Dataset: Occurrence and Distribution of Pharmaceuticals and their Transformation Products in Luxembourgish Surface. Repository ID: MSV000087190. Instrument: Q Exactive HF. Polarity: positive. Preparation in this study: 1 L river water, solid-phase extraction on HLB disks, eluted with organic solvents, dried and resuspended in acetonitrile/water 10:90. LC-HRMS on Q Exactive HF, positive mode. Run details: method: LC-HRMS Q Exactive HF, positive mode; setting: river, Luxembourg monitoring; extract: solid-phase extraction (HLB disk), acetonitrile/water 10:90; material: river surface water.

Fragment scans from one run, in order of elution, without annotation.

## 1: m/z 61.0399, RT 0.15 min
strong (>30%): 61.0109 61.0399
medium (5-30%): 61.0287 61.0650 61.0844

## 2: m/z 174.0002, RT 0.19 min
strong (>30%): 160.0140
medium (5-30%): 116.9663 117.9663 130.9820 131.9534 131.9817 145.9970 159.0134 159.9849
weak (<5%): 132.0810

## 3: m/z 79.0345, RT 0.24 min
strong (>30%): 61.0109 63.9979
medium (5-30%): 62.0187
weak (<5%): 62.9901

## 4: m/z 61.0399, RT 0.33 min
strong (>30%): 61.0399
medium (5-30%): 61.0109 61.0287 61.0650 61.0844

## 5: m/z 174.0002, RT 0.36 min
strong (>30%): 160.0140
medium (5-30%): 116.9663 117.9663 130.9820 131.9535 131.9817 145.9969 159.0134 159.9851
weak (<5%): 132.0809

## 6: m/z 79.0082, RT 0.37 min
strong (>30%): 61.0109 63.9979
medium (5-30%): 62.0187
weak (<5%): 62.9901

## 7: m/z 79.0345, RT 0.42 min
strong (>30%): 61.0108 63.9979
medium (5-30%): 62.0187
weak (<5%): 62.9901

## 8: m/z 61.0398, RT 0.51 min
strong (>30%): 61.0109 61.0399
medium (5-30%): 61.0287 61.0650 61.0844

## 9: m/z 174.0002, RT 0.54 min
strong (>30%): 160.0141
medium (5-30%): 116.9663 130.9820 131.9535 131.9817 145.9969 159.0134 159.9850
weak (<5%): 117.9663 157.9971

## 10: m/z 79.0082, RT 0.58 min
strong (>30%): 61.0108 63.9979
medium (5-30%): 62.0187
weak (<5%): 62.9901

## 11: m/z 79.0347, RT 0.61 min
strong (>30%): 61.0108 63.9979
medium (5-30%): 62.0187
weak (<5%): 62.9901

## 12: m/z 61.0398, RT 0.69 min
strong (>30%): 61.0109 61.0399
medium (5-30%): 61.0287 61.0650 61.0844

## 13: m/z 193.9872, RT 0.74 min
strong (>30%): 58.0655 63.9323 124.1123 135.0442 138.1280 152.1073 166.1230 171.9918

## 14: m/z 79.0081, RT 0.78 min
strong (>30%): 61.0108 63.9979
medium (5-30%): 62.0186
weak (<5%): 62.9901

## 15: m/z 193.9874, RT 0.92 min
strong (>30%): 97.1014 98.0605 135.0443 138.1279 152.1073 164.1017 166.1230
medium (5-30%): 140.9135 149.0599 186.8142

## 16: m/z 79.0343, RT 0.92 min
strong (>30%): 61.0108 63.9979
medium (5-30%): 62.0186
weak (<5%): 62.9901

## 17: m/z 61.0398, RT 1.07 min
strong (>30%): 61.0109 61.0399
medium (5-30%): 61.0287 61.0651 61.0844

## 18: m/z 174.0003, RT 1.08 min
strong (>30%): 160.0140
medium (5-30%): 116.9663 117.9662 130.9821 131.9535 131.9818 145.9969 159.0134 159.9850
weak (<5%): 157.9971

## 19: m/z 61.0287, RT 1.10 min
strong (>30%): 61.0399
medium (5-30%): 61.0109 61.0287 61.0650 61.0844

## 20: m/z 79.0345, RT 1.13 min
strong (>30%): 61.0109 63.9979
medium (5-30%): 62.0187
weak (<5%): 62.9901

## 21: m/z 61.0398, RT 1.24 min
strong (>30%): 61.0399
medium (5-30%): 61.0109 61.0287 61.0651 61.0844

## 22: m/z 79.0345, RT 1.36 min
strong (>30%): 61.0108 63.9979
medium (5-30%): 62.0186
weak (<5%): 62.9901

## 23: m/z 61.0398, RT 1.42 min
strong (>30%): 61.0399
medium (5-30%): 61.0109 61.0287 61.0650 61.0844

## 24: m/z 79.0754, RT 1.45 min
strong (>30%): 61.0108 63.9979
medium (5-30%): 62.0186
weak (<5%): 62.9901

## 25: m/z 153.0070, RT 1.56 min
strong (>30%): 84.9597
medium (5-30%): 102.9703 121.0165
weak (<5%): 88.9527 103.0059 107.0009 116.9860 120.9810 134.9965 139.0271

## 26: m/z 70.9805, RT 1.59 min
strong (>30%): 56.9651 70.9806

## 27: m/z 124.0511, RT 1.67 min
strong (>30%): 87.9937 106.0042
medium (5-30%): 69.9830 87.9561
weak (<5%): 96.0446 105.9668 120.0203

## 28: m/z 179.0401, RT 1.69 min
strong (>30%): 84.9598 137.0120 165.0069
medium (5-30%): 102.9704 119.0017 119.0191 132.9983 146.9965 151.0090 155.0225

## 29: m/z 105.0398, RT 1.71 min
strong (>30%): 68.9823 86.9929
medium (5-30%): 70.9979 73.0136 91.0241
weak (<5%): 58.9981 77.0084 86.9559 86.9641 89.0085

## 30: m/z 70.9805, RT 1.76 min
strong (>30%): 56.9651 70.9806

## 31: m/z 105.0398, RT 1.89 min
strong (>30%): 60.0810 61.0844 86.9929 105.0371
medium (5-30%): 59.0688 61.0781 62.9902 68.9823 77.0056 77.0085

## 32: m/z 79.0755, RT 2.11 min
strong (>30%): 61.0108 63.9979
medium (5-30%): 62.0186
weak (<5%): 62.9901

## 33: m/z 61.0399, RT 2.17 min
strong (>30%): 61.0401 61.0479
medium (5-30%): 61.0417
weak (<5%): 61.0110 61.0843

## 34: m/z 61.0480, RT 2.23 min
strong (>30%): 61.0401 61.0480
medium (5-30%): 61.0417
weak (<5%): 61.0110 61.0843

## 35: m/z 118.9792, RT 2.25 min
strong (>30%): 91.0544
medium (5-30%): 90.9480 104.9637 105.0036
weak (<5%): 56.9424 72.9372 79.0544 86.9929 102.9479 117.0700

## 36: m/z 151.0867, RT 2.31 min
strong (>30%): 104.9636 151.0869
medium (5-30%): 88.9686 90.9479 118.9793 119.0192 122.9741 136.9898
weak (<5%): 72.9372 102.9479

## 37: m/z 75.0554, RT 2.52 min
strong (>30%): 57.0531 58.0290 75.0554
medium (5-30%): 57.0451 58.0371
weak (<5%): 56.9651 58.0528

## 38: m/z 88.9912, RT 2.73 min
strong (>30%): 72.0445
weak (<5%): 56.9650 71.0686

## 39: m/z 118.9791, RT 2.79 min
strong (>30%): 91.0544
medium (5-30%): 90.9479 104.9635
weak (<5%): 56.9425 72.9371 79.0543 86.9929 102.9479 105.0035 117.0700

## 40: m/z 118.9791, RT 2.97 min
strong (>30%): 91.0544
medium (5-30%): 90.9479 104.9636
weak (<5%): 56.9425 72.9373 79.0544 102.9480 105.0035 108.9584 117.0701

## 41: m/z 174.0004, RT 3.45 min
strong (>30%): 160.0137
medium (5-30%): 116.9664 117.9663 130.9821 131.9535 131.9817 132.0810 145.9971 159.0134 159.9849

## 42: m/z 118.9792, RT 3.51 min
strong (>30%): 91.0544
medium (5-30%): 56.9425 90.9480 104.9636
weak (<5%): 72.9373 79.0544 102.9478 105.0035 117.0700

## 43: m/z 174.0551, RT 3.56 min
strong (>30%): 160.0138 174.0553
medium (5-30%): 116.9663 117.9662 130.9821 131.9535 131.9817 145.9971 159.0134 159.9850

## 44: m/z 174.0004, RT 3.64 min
strong (>30%): 160.0139
medium (5-30%): 116.9664 117.9663 130.9821 131.9535 131.9817 132.0810 145.9972 159.0134 159.9850

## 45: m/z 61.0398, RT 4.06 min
strong (>30%): 61.0399
medium (5-30%): 61.0109 61.0287 61.0479 61.0650 61.0844

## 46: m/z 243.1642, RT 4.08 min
strong (>30%): 180.0631
medium (5-30%): 197.0897

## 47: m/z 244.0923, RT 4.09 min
strong (>30%): 181.0663
medium (5-30%): 180.0634 198.0934
weak (<5%): 197.0898

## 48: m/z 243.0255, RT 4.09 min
strong (>30%): 180.0631
medium (5-30%): 197.0898

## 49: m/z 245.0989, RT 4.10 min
strong (>30%): 180.0633 182.0690
medium (5-30%): 181.0668 197.0898 198.0935 199.0958 245.1002

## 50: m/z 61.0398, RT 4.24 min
strong (>30%): 61.0399
medium (5-30%): 61.0109 61.0287 61.0650 61.0844

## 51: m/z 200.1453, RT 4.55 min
strong (>30%): 182.1349 200.1454
medium (5-30%): 142.1036
weak (<5%): 74.0966 75.1000 88.0760 98.0966 140.0881 186.0243

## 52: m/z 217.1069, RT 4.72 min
strong (>30%): 155.0705 217.1070
medium (5-30%): 72.0810 83.0493 83.0858 111.0443 129.0547 173.0811
weak (<5%): 127.0755 199.0964

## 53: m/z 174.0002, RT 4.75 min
strong (>30%): 160.0139
medium (5-30%): 116.9664 117.9663 130.9821 131.9535 131.9817 132.0810 145.9972 159.0135 159.9849

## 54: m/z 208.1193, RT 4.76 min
strong (>30%): 150.0916 208.1196
medium (5-30%): 150.0552
weak (<5%): 138.0665 148.0757 166.0866 190.0500 190.0866 190.1228

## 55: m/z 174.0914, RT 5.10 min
strong (>30%): 160.0136 174.0916
medium (5-30%): 116.9663 130.9820 159.0134 159.9849
weak (<5%): 117.9662 131.9534 131.9817 145.9969

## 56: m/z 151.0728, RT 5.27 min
strong (>30%): 104.9635 122.9741 151.0729
medium (5-30%): 72.9372 84.0558 88.9686 90.9479 102.9479 118.9792 136.9897

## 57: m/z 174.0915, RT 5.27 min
strong (>30%): 174.0916
medium (5-30%): 160.0135
weak (<5%): 116.9663 130.9820 131.9534 131.9816 132.0810 145.9970 159.0134 159.9848

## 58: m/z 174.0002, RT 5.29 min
strong (>30%): 160.0137
medium (5-30%): 116.9664 117.9662 130.9820 131.9535 131.9817 132.0810 145.9970 159.0134 159.9849

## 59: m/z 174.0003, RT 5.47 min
strong (>30%): 160.0139
medium (5-30%): 116.9664 117.9662 130.9821 131.9535 131.9817 145.9970 159.0134 159.9849
weak (<5%): 132.0810

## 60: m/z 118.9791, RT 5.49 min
strong (>30%): 91.0544
medium (5-30%): 56.9425 72.9373 90.9479 104.9635
weak (<5%): 79.0544 102.9480 108.9585 117.0702

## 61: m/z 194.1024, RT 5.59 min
strong (>30%): 194.1042
weak (<5%): 88.0397 135.0444 136.0761 138.0662 138.1281 148.1130 166.1230 176.0710 176.1074

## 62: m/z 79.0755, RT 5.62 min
strong (>30%): 61.0108 63.9979
medium (5-30%): 62.0187
weak (<5%): 62.9901

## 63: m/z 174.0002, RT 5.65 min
strong (>30%): 160.0138
medium (5-30%): 116.9663 117.9663 130.9821 131.9535 131.9817 132.0810 145.9971 159.0134 159.9849

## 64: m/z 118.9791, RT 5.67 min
strong (>30%): 91.0544
medium (5-30%): 90.9479 104.9635
weak (<5%): 56.9425 72.9371 79.0544 102.9479 108.9585 117.0702

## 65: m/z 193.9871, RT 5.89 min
strong (>30%): 58.0654 81.0336 124.1123 135.0443 136.0759 138.1278 166.1231 176.0704 176.1073 177.1021

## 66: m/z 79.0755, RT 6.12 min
strong (>30%): 61.0108 63.9979
medium (5-30%): 62.0187
weak (<5%): 62.9901

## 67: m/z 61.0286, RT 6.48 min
strong (>30%): 61.0399
medium (5-30%): 61.0109 61.0287 61.0650 61.0844

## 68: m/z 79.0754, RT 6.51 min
strong (>30%): 61.0108 63.9979
medium (5-30%): 62.0186
weak (<5%): 62.9901

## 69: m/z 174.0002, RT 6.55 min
strong (>30%): 160.0138
medium (5-30%): 116.9663 117.9662 130.9820 131.9534 131.9816 145.9970 159.0134 159.9849
weak (<5%): 157.9969

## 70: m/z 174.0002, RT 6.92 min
strong (>30%): 160.0136
medium (5-30%): 116.9663 117.9662 130.9820 131.9534 131.9816 132.0809 145.9970 159.0133 159.9848

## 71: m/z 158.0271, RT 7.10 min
strong (>30%): 158.0271
medium (5-30%): 96.0446 129.9858 144.0015
weak (<5%): 58.0655 78.0340 95.0367 102.0915 115.9701 156.0014

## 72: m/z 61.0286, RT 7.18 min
strong (>30%): 61.0399
medium (5-30%): 61.0109 61.0287 61.0650 61.0844

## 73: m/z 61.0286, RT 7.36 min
strong (>30%): 61.0399
medium (5-30%): 61.0109 61.0287 61.0650 61.0844

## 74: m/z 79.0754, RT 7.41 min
strong (>30%): 61.0109 63.9979
medium (5-30%): 62.0187
weak (<5%): 62.9901

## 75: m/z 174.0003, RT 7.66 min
strong (>30%): 160.0138
medium (5-30%): 116.9663 117.9663 130.9820 131.9534 131.9817 132.0810 145.9971 159.0134 159.9850

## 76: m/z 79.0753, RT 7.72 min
strong (>30%): 61.0108 63.9979
medium (5-30%): 62.0187
weak (<5%): 62.9901

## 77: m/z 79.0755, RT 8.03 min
strong (>30%): 61.0108 63.9979
medium (5-30%): 62.0187
weak (<5%): 62.9901

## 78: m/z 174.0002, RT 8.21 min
strong (>30%): 160.0139
medium (5-30%): 116.9663 117.9662 130.9821 131.9535 131.9817 145.9970 159.0134 159.9849
weak (<5%): 157.9971

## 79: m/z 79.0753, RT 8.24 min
strong (>30%): 61.0108 63.9979
medium (5-30%): 62.0187
weak (<5%): 62.9901

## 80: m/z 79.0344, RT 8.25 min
strong (>30%): 61.0108 63.9979
medium (5-30%): 62.0187
weak (<5%): 62.9901

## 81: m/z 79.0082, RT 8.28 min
strong (>30%): 61.0108 63.9979
medium (5-30%): 62.0186
weak (<5%): 62.9901

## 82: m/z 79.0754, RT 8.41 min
strong (>30%): 61.0108 63.9979
medium (5-30%): 62.0187
weak (<5%): 62.9901

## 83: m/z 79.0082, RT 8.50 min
strong (>30%): 61.0108 63.9979
medium (5-30%): 62.0186
weak (<5%): 62.9901

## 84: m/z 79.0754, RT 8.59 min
strong (>30%): 61.0108 63.9979
medium (5-30%): 62.0186
weak (<5%): 62.9901

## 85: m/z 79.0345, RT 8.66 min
strong (>30%): 61.0109 63.9979
medium (5-30%): 62.0187
weak (<5%): 62.9901

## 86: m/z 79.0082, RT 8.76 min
strong (>30%): 61.0109 63.9979
medium (5-30%): 62.0187
weak (<5%): 62.9901

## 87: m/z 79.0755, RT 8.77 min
strong (>30%): 61.0108 63.9979
medium (5-30%): 62.0187
weak (<5%): 62.9901

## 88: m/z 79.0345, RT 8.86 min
strong (>30%): 61.0108 63.9979
medium (5-30%): 62.0186
weak (<5%): 62.9901

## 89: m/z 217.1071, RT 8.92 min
strong (>30%): 155.0705 217.1066
medium (5-30%): 83.0493 83.0857 85.0649 111.0442 129.0548 173.0811 199.0969
weak (<5%): 89.0234

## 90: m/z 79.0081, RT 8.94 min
strong (>30%): 61.0108 63.9979
medium (5-30%): 62.0187
weak (<5%): 62.9901

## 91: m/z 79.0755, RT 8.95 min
strong (>30%): 61.0108 63.9979
medium (5-30%): 62.0187
weak (<5%): 62.9901

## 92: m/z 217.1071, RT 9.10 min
strong (>30%): 155.0704 217.1065
medium (5-30%): 83.0492 83.0857 111.0442 129.0548 173.0811
weak (<5%): 55.0545 85.0649 127.0757

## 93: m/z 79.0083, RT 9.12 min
strong (>30%): 61.0108 63.9979
medium (5-30%): 62.0186
weak (<5%): 62.9901

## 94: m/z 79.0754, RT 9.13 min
strong (>30%): 61.0108 63.9979
medium (5-30%): 62.0186
weak (<5%): 62.9901

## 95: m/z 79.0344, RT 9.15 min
strong (>30%): 61.0108 63.9979
medium (5-30%): 62.0186
weak (<5%): 62.9901

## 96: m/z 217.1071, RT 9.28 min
strong (>30%): 155.0705 217.1065
medium (5-30%): 83.0492 83.0857 85.0649 111.0442 129.0547 173.0811
weak (<5%): 101.0599 189.1027

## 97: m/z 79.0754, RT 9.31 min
strong (>30%): 61.0108 63.9979
medium (5-30%): 62.0187
weak (<5%): 62.9901

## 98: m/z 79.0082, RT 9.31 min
strong (>30%): 61.0109 63.9979
medium (5-30%): 62.0187
weak (<5%): 62.9901

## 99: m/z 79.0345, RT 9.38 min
strong (>30%): 61.0108 63.9979
medium (5-30%): 62.0187
weak (<5%): 62.9901

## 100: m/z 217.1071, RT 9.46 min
strong (>30%): 155.0705 217.1065
medium (5-30%): 56.0498 83.0493 96.0683 111.0442 129.0547 141.0660 144.0809 173.0811
